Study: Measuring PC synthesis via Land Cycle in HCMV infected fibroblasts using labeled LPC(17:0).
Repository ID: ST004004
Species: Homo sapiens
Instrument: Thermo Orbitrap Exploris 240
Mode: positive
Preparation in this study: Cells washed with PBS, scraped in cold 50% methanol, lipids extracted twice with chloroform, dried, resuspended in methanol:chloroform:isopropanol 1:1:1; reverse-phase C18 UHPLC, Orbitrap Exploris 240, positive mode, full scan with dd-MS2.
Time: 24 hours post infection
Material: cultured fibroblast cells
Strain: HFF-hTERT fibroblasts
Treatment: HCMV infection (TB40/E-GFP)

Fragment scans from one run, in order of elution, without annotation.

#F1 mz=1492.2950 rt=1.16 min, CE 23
189.957 78
460.297 87
831.597 83
844.984 80
960.284 83
1382.124 87
1454.131 84
1489.843 100

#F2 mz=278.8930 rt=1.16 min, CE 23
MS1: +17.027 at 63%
70.912 87
186.987 100

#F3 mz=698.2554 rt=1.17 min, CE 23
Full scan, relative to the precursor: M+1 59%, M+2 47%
117.875 32
203.070 31
221.084 65
239.095 45
295.103 100
319.992 29
369.122 89
439.449 30
520.375 31
542.062 29
619.132 34

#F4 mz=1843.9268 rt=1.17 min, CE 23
170.283 90
173.980 71
202.114 85
205.252 98
215.666 78
232.443 77
288.887 81
446.919 81
449.643 82
509.544 82
1087.728 81
1165.685 93
1468.157 100
1601.230 94

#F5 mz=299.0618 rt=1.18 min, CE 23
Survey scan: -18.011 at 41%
55.997 43
59.987 40
108.996 39
125.097 49
168.048 42
202.066 63
299.062 100

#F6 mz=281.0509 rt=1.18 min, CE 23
76.716 26
78.787 28
91.761 26
97.826 29
153.777 36
259.270 27
281.051 100

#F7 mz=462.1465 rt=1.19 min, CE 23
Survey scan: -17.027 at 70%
52.950 100
69.084 86
177.158 95
256.868 90

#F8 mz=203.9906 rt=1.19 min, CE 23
66.099 13
202.089 24
203.991 100

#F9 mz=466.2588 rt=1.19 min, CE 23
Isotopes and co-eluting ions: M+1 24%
71.058 78
120.000 78
136.882 100
219.018 93
226.240 87
264.307 84
278.989 85

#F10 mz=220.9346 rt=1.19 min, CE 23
54.479 22
90.977 100
91.475 19
100.202 19
105.992 18
115.782 26
133.806 20

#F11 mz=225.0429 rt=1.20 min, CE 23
59.091 27
108.874 29
202.065 44
225.043 100

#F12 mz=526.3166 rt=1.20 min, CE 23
129.970 85
230.083 100
408.767 89
418.262 74
429.090 90
